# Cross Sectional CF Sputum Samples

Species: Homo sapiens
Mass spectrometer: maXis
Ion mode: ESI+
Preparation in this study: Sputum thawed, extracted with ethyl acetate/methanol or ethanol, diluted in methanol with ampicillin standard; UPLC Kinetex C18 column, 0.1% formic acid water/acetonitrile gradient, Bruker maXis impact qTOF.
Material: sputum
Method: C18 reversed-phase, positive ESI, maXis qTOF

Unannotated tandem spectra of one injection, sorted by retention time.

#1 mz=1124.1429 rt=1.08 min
203.1179[100]  922.0098[34]  206.0861[11]  923.0267[9]  205.0766[9]  204.1225[8]  132.0723[6]  52.9264[6]  157.1106[5]  922.9895[5]  821.1807[5]  143.0166[5]  864.1977[5]  458.1614[4]  500.2326[4]  165.9314[4]  716.2194[4]

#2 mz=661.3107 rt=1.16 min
661.3155[100]  304.1521[30]  416.1596[21]  126.0618[16]  532.2119[15]  619.3323[14]  392.1470[14]  373.1287[14]  359.1609[14]  482.2393[14]  129.0711[13]  229.1038[13]  433.1924[13]  609.2418[13]  461.0896[13]  116.0375[12]  347.2281[12]  648.2269[12]  175.0934[12]  327.0732[12]  383.1992[12]  155.0713[12]  265.0161[12]  318.0968[12]  506.7275[12]  317.1508[11]  538.2874[11]  644.3129[11]  230.1063[11]  213.0961[11]  373.9932[11]  529.2625[11]  629.1765[11]  252.0389[11]  148.0151[10]  170.0209[10]

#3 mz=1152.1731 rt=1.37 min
231.1499[100]  232.1548[53]  229.1332[44]  229.1605[13]  118.0554[11]  213.1400[11]  219.7662[11]  693.2017[11]  625.2784[11]  208.0518[9]  233.1989[9]  625.0100[9]  1145.0842[9]  1004.8917[9]  350.1386[9]  681.4339[9]  892.3638[9]  403.0519[9]  649.2448[9]  765.3465[9]  923.0934[9]  921.9844[8]  227.0555[8]  303.3757[8]  243.0712[8]  88.9317[7]  232.0587[7]  440.2266[7]  626.2481[7]  633.2722[7]  214.1438[7]  233.1278[7]  459.2986[7]  498.2742[7]  688.2385[7]  578.3055[7]

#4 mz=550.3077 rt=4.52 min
184.0491[100]  550.3052[43]  185.0500[29]  104.0716[26]  120.0511[19]  141.0428[19]  129.0726[18]  112.0560[18]  215.1177[17]  379.1125[17]  107.9289[16]  242.0669[16]  284.0731[16]  223.1479[16]  157.0734[15]  170.1947[15]  234.1015[15]  308.2150[15]  124.9671[14]  155.0441[14]  335.1984[14]  348.1920[14]  368.7296[14]  105.0744[14]  213.1325[14]  136.0509[14]  201.0513[14]  279.1422[14]  500.2642[14]  322.0912[13]  86.0614[13]  168.1440[13]  425.1256[13]  492.2222[13]  348.8192[13]  181.0625[12]

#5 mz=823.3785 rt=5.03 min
437.1858[100]  407.2303[30]  490.2836[24]  438.1875[21]  439.1870[17]  184.0508[9]  408.2312[7]  437.2600[7]  434.2551[7]  431.2140[7]  104.0734[6]  435.2632[6]  409.2368[5]  146.9759[5]  303.1041[5]  136.0425[5]  433.2513[5]  129.0744[5]  199.1613[5]  447.2577[5]  276.1523[4]  457.7195[4]  136.0208[4]

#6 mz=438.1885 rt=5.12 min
438.1905[100]  303.1052[22]  299.2449[8]  119.0513[7]  106.8922[6]  362.9308[6]  273.1000[6]  151.1227[6]  225.0750[5]  274.3400[5]  108.0239[5]  223.1835[5]  119.0210[5]  191.1129[5]  268.2506[5]  337.3455[5]  285.1731[5]  400.1634[5]  119.0665[5]  221.8430[5]  369.3290[5]  159.0030[5]  247.2454[5]  261.2269[4]  302.1269[4]  144.0577[4]  209.1831[4]  306.1173[4]  137.0639[4]  176.0676[4]  203.9568[4]  329.9197[4]  434.9741[4]  175.9305[4]  110.0380[4]  208.8382[4]

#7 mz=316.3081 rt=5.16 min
316.3064[100]  106.0510[33]  88.0375[19]  149.0296[13]  103.0224[12]  93.0364[12]  272.1580[11]  119.0564[11]  85.0295[11]  145.0355[11]  117.0508[10]  105.0336[10]  102.9328[9]  203.0805[9]  154.9104[9]  183.9364[9]  129.0351[8]  264.0753[8]  133.0663[8]  134.0498[8]  105.0015[8]  111.0856[7]  231.1178[7]  149.0669[7]  199.1308[7]  250.2306[7]  147.0539[7]  216.1589[7]  106.0715[7]  107.0115[6]  203.9740[6]  161.0754[6]  257.0952[6]  268.2495[6]  91.0161[5]  161.0104[5]

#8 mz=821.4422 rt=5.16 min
437.1838[100]  407.2321[77]  438.1904[41]  408.2375[16]  184.0507[13]  437.2650[8]  516.2981[7]  409.2352[6]  406.2151[5]  405.2482[4]

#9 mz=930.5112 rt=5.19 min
516.2994[100]  517.1694[27]  517.3043[24]  457.2278[24]  359.1664[17]  337.2644[12]  184.0492[12]  518.3137[12]  341.1288[11]  361.2599[11]  518.1683[9]  313.3425[8]  516.3702[8]  494.3112[7]  435.2689[7]  474.2511[7]  476.2678[7]  189.1092[6]  619.3576[6]  156.0634[6]  587.3524[6]  613.1594[6]  340.1360[6]  146.9580[6]  186.0638[5]  244.0704[5]  228.1504[5]  292.1245[5]  535.3217[5]  737.4160[5]  153.0354[5]  396.4818[5]  516.4717[5]  229.1364[5]  197.1045[5]  437.1920[5]

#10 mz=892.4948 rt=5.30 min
337.2620[100]  478.2845[22]  338.2663[20]  479.2876[11]  339.2706[6]  184.0514[4]  543.3104[4]

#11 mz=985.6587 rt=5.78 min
522.3495[100]  523.3525[38]  464.3051[16]  184.0479[12]  465.3061[11]  504.3263[10]  544.3260[9]  524.3522[8]  339.2787[5]  480.2961[5]  482.3518[4]  506.3370[4]

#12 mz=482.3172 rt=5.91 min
341.2922[100]  339.2799[22]  342.2979[21]  285.2633[13]  308.2798[11]  310.2927[11]  109.0685[10]  309.2872[8]  85.0589[7]  184.0513[7]  340.2818[6]  159.1093[5]  123.0871[5]  302.1339[5]  134.9627[4]  117.0572[4]  107.0506[4]  151.1228[4]  286.2610[4]  343.2954[4]

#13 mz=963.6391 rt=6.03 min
482.3183[100]  184.0504[43]  341.2935[43]  342.2948[28]  524.3676[27]  526.3033[25]  547.3548[22]  421.2664[20]  483.3192[20]  120.0494[19]  183.9904[19]  386.2410[18]  525.3673[17]  465.3472[17]  530.3094[17]  48.9766[17]  526.2662[17]  179.1042[16]  391.1599[16]  725.5474[16]  254.0853[16]  459.2520[16]  735.3013[16]  726.5686[15]  86.0596[15]  504.3082[15]  118.0576[15]  212.2309[15]  257.1176[15]  464.3614[15]  237.1289[14]  479.7066[14]  113.1025[14]  339.2718[14]  364.2707[14]  474.4397[14]

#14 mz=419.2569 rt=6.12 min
98.9494[100]  154.9822[95]  121.0682[89]  154.9155[52]  193.0862[52]  118.0534[49]  125.9415[49]  135.0532[49]  282.1599[49]  271.1424[49]  283.2404[49]  95.0479[48]  127.0059[48]  167.0604[45]  344.1974[45]  117.9043[45]  270.2298[45]  293.1122[44]  122.9756[43]  238.1618[42]  292.1211[42]  109.0703[40]  142.0294[40]  97.0651[39]  135.0879[39]  161.1162[39]  216.1181[39]  247.2176[39]  337.1669[39]  264.2596[39]  311.3749[39]  223.0739[37]  221.1627[36]  46.0274[36]  113.0624[36]  293.1550[36]

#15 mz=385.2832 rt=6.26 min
385.2809[100]  324.3146[21]  109.0703[19]  119.0589[17]  98.0236[14]  200.1138[14]  227.1037[12]  267.2479[12]  270.0797[11]  136.0696[11]  114.0371[11]  369.3772[10]  193.0945[10]  336.3463[10]  237.1934[10]  180.1142[9]  165.1540[9]  325.7663[9]  326.1647[9]  336.1713[9]  157.0736[8]  283.2698[8]  284.2180[8]  306.3126[8]  325.3135[8]  305.2766[8]  328.3008[8]  367.3799[8]  51.0746[7]  150.1079[7]  139.0805[7]  327.0593[7]  366.3576[7]  383.3983[6]  338.3326[6]

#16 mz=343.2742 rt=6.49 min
282.2636[100]  184.0495[70]  270.2693[23]  250.2321[20]  264.2491[17]  93.0327[16]  97.0643[15]  156.9889[14]  82.0252[14]  86.0578[14]  284.1069[13]  183.0290[13]  236.2115[13]  283.2681[12]  301.3192[12]  97.0260[12]  181.0707[12]  252.2508[12]  79.0429[12]  153.9988[11]  138.9726[11]  287.1578[11]  153.1020[11]  242.2658[10]  256.2450[10]  300.2808[10]  341.3377[10]  163.0476[10]  233.2052[10]  301.1295[9]  310.2255[9]  341.3818[9]  341.2092[9]  164.0800[9]  135.0602[9]  214.1178[9]

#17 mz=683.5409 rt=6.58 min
680.4163[100]  353.2556[72]  625.3781[42]  184.0508[32]  681.4141[32]  501.3828[26]  680.5302[22]  429.0786[20]  146.9617[19]  626.3857[19]  663.4344[18]  502.3908[18]  627.3681[17]  679.4174[16]  299.2042[16]  359.2784[16]  106.8534[15]  82.0360[15]  187.0535[14]  641.3882[14]  663.4689[14]  352.2596[13]  353.3078[13]  104.0192[13]  648.1877[13]  89.0238[13]  495.2576[13]  166.9758[13]  425.3644[13]  97.0280[12]  337.2695[12]  645.4171[12]  499.6916[12]  587.3578[12]  140.1166[12]  419.3054[12]

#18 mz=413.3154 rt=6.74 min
413.3135[100]  142.0603[12]  119.0539[11]  137.0991[11]  109.0713[10]  215.1607[9]  154.8191[9]  121.0713[9]  403.1404[9]  159.0885[9]  91.0182[8]  122.0755[8]  172.0964[8]  195.1528[8]  211.1232[8]  109.0309[8]  132.0706[8]  141.8589[7]  147.0927[7]  158.8780[7]  189.1330[7]  135.0880[7]  411.2960[7]  202.1299[7]  410.4297[6]  355.1379[6]  341.1726[6]  346.2404[6]  273.0151[6]  398.3846[5]  366.3633[5]  298.2284[5]  184.0419[5]  365.2948[5]  113.0836[4]  351.7816[4]

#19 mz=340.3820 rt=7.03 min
340.3806[100]  91.0162[9]  215.0964[9]  214.0771[9]  124.0806[8]  296.2847[8]  171.0961[8]  261.1726[8]  338.3362[7]  196.0564[7]  111.9887[7]  296.1354[7]  285.1366[7]  203.0722[7]  338.2704[7]  325.1350[6]  231.2238[6]  107.0507[6]  281.1357[6]  282.2635[6]  284.2778[6]  297.1203[6]  307.0785[5]  324.3158[5]  298.3037[5]  280.1266[4]  198.8950[4]

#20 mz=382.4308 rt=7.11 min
382.4331[100]  380.4417[10]  186.1950[10]  214.2283[9]  200.0491[9]  197.0292[8]  236.2206[8]  325.1565[8]  113.0687[8]  177.1416[8]  126.0642[8]  100.0422[8]  242.2755[7]  278.7673[7]  380.1935[7]  109.0694[6]  110.9998[6]  143.0240[6]  96.8987[6]  249.1626[6]  264.2596[6]  296.3189[6]  130.1263[6]  198.1107[6]  159.1687[6]  323.7313[6]  368.1613[5]  338.2959[5]  191.1489[5]  364.3795[4]

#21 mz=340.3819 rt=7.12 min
340.3809[100]  132.0294[13]  165.1361[12]  239.1631[12]  200.8598[11]  296.3210[11]  109.0495[11]  149.0332[10]  297.1488[10]  90.0059[9]  280.2463[9]  293.1925[9]  328.7548[8]  145.8678[8]  156.1082[8]  184.1497[8]  306.2951[7]  273.1102[6]  337.8134[6]  281.1623[5]  296.1308[5]  95.0518[5]  303.7466[5]

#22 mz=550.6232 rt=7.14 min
550.6236[100]  548.6020[10]  298.3404[9]  119.0536[7]  120.0581[6]  133.0549[6]  234.0072[6]  271.2962[5]  547.3491[5]  282.2691[5]  378.4007[5]  395.8091[5]  507.7979[5]  267.2639[5]  363.2682[5]  535.5654[5]  261.9312[5]  311.3537[5]  440.3810[5]  291.2755[5]  107.0301[5]  306.2010[5]  163.1211[5]  305.1270[5]  417.3693[5]  140.1258[4]  151.0471[4]  157.0959[4]  173.0913[4]  246.1308[4]  299.2898[4]  299.3414[4]  479.3409[4]  215.0729[4]  407.2295[4]  133.0319[4]

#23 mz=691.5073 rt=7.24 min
184.0504[100]  691.5082[68]  689.4907[14]  549.4806[13]  579.3677[12]  340.2916[11]  175.1246[11]  410.2924[11]  118.0555[10]  291.1128[10]  375.2274[10]  241.0731[9]  245.1183[9]  357.2612[9]  165.9572[9]  672.5792[9]  85.0662[9]  86.0578[9]  157.0934[9]  189.0490[9]  331.2249[8]  103.0479[8]  393.2466[8]  523.3661[8]  653.4562[8]  353.2519[8]  646.4673[8]  381.1942[8]  454.3167[8]  519.3723[8]  688.4609[8]  163.1237[8]  227.0697[8]  197.0570[8]  255.2211[8]  312.2841[8]

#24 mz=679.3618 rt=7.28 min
643.2899[100]  509.1796[81]  621.3063[53]  565.2432[49]  335.1668[38]  510.1797[31]  279.0975[29]  607.3792[24]  223.0337[22]  271.1916[22]  453.1164[20]  566.2460[17]  215.1264[15]  551.3235[14]  644.2863[12]  184.0489[11]  123.0859[11]  336.1670[10]  622.3099[10]  297.1143[10]  661.2969[10]  496.2617[10]  241.0469[9]  623.3141[9]  280.1029[9]  313.2644[8]  375.2327[8]  253.0502[8]  272.1924[8]  239.2738[8]  527.2164[8]  663.4462[7]  95.0479[7]  193.0196[7]  159.0559[7]  229.1426[7]

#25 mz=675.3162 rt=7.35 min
675.3147[100]  673.4845[49]  672.4793[29]  337.2623[22]  671.4888[21]  335.1636[17]  283.2564[16]  466.3499[15]  299.1766[15]  361.2593[15]  176.1260[14]  366.2050[14]  327.3254[14]  648.2683[14]  672.3785[14]  95.0479[14]  111.0710[14]  361.2303[13]  124.0607[13]  213.1066[13]  558.4396[13]  311.2470[13]  670.2050[13]  174.1053[13]  197.0934[13]  535.4554[13]  219.8932[13]  260.1936[13]  313.2698[13]  433.1110[13]  516.3590[13]  610.4146[12]  123.0837[12]  200.0717[12]  283.1594[12]  323.1249[12]

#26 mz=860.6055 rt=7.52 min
518.4859[100]  184.0509[87]  262.2366[77]  519.4865[57]  794.5967[40]  500.4782[38]  185.0521[24]  800.5361[20]  857.5181[16]  796.6146[15]  263.2456[15]  124.9704[15]  146.9533[15]  792.5956[14]  677.5570[13]  860.6172[13]  843.6052[13]  209.1661[12]  520.4846[12]  790.5590[12]  858.6136[12]  280.2486[11]  179.9860[11]  603.5294[11]  802.6653[11]  590.5799[10]  191.1543[10]  794.6486[10]  857.4767[10]  857.5561[10]  109.0723[10]  385.2517[10]  518.5610[10]  325.8845[10]  801.4619[10]  802.5302[10]

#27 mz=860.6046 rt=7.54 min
262.2354[100]  518.4881[78]  184.0505[56]  519.4900[25]  858.5847[24]  794.5995[22]  842.5863[21]  843.5985[18]  280.2450[17]  601.5106[15]  795.6085[14]  263.2431[14]  207.9819[11]  520.4984[11]  500.4745[10]  733.5048[10]  146.9561[9]  856.6093[9]  857.5721[9]  860.6060[9]  281.2593[8]  157.0983[8]  104.0738[8]  500.0906[8]  519.5817[8]  148.9624[7]  449.3284[7]  792.5872[7]  307.2454[7]  179.0668[7]  680.5460[7]  737.4585[7]  226.9296[7]  793.5868[7]  798.5080[7]  856.5685[7]

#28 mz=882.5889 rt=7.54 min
184.0495[100]  882.5892[53]  451.3718[42]  283.0030[39]  603.5304[29]  879.6920[18]  392.1658[13]  452.3683[12]  185.0496[11]  878.7034[10]  216.0770[10]  186.0537[10]  245.1523[10]  784.5764[9]  602.5156[9]  203.1569[9]  526.1937[9]  448.2160[8]  683.5162[8]  695.6165[8]  297.0788[8]  442.3437[8]  146.9554[8]  820.6190[8]  181.9893[8]  601.5140[8]  602.6064[8]  283.2493[7]  267.2507[7]  273.1559[7]  375.1783[7]  640.4156[7]  105.0723[7]  167.0783[7]  739.5762[7]  180.0659[7]

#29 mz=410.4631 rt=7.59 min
410.4656[100]  242.2683[10]  264.2499[8]  186.2004[8]  125.0660[6]  333.1525[5]  214.2341[5]  219.2362[5]  86.0651[5]  159.1360[5]  261.2400[4]  408.2011[4]  184.0498[4]  214.1206[4]  265.2527[4]  109.0682[4]  325.1671[4]  211.2415[4]  211.1866[4]  408.0043[4]  125.0349[4]  212.2222[4]  243.2697[4]  242.9226[3]  256.0985[3]  155.8796[3]  200.0940[3]  308.3094[3]  213.9664[3]  276.0784[3]  49.8956[3]  54.9721[3]  245.2241[3]  371.1501[3]  374.0974[3]  186.0621[2]

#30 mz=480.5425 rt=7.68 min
480.5436[100]  339.2731[11]  254.2979[8]  228.2431[8]  244.2508[7]  282.3070[6]  399.7943[6]  434.0052[6]  257.2453[6]  415.8357[6]  270.2996[6]  228.2166[5]  119.0168[5]  122.1348[5]  140.0459[5]  370.0176[5]  284.2750[5]  325.1100[5]  88.0395[5]  177.0190[5]  353.7567[5]  102.0552[5]  256.2719[5]  473.9769[5]  465.5063[5]  361.1762[4]  85.0618[4]  229.2540[4]  382.1537[4]  132.8991[4]  184.0472[4]  310.2745[4]  184.8681[4]  201.0935[4]  307.2737[4]  424.3067[4]

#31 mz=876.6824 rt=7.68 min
184.0506[100]  876.6779[16]  601.5140[13]  874.6568[11]  603.5316[10]  185.0542[9]  813.5818[9]  872.6467[5]  449.9741[5]  873.6538[5]  774.6423[5]  204.0622[5]  739.4477[4]  674.6589[4]  815.5917[4]

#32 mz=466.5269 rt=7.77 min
466.5247[100]  119.0601[11]  239.1076[10]  162.0360[9]  196.9899[9]  300.9463[9]  372.3152[9]  439.8387[9]  377.2220[8]  139.0475[8]  229.9104[8]  316.9421[8]  394.2522[8]  176.0452[7]  247.9244[7]  150.1101[7]  357.3211[7]  106.0407[6]  228.9738[6]  188.1015[6]  193.0363[6]  242.2668[6]  181.0250[6]  405.0940[6]  315.9625[6]  306.1592[5]  269.8441[5]  449.2274[5]  464.2584[5]  270.8706[5]  297.9430[5]  464.3826[4]  387.1634[4]  217.7901[3]

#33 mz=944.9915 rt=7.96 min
944.9933[100]  613.9719[52]  621.1053[52]  86.0615[50]  136.0440[50]  126.9969[46]  600.5690[45]  827.7004[45]  337.2618[44]  267.0983[41]  211.1201[40]  795.0970[39]  309.1932[38]  753.4323[38]  937.5306[37]  641.8257[36]  748.0999[36]  657.2527[35]  760.3890[35]  676.7307[34]  773.0215[34]  878.5522[34]  829.6116[33]  350.9055[32]  514.2694[31]  844.5942[31]  300.1469[30]  659.2367[29]  793.0636[29]  922.0132[29]  366.1252[28]  387.9112[28]  339.0898[28]  270.1677[27]  563.3593[27]  742.5479[27]
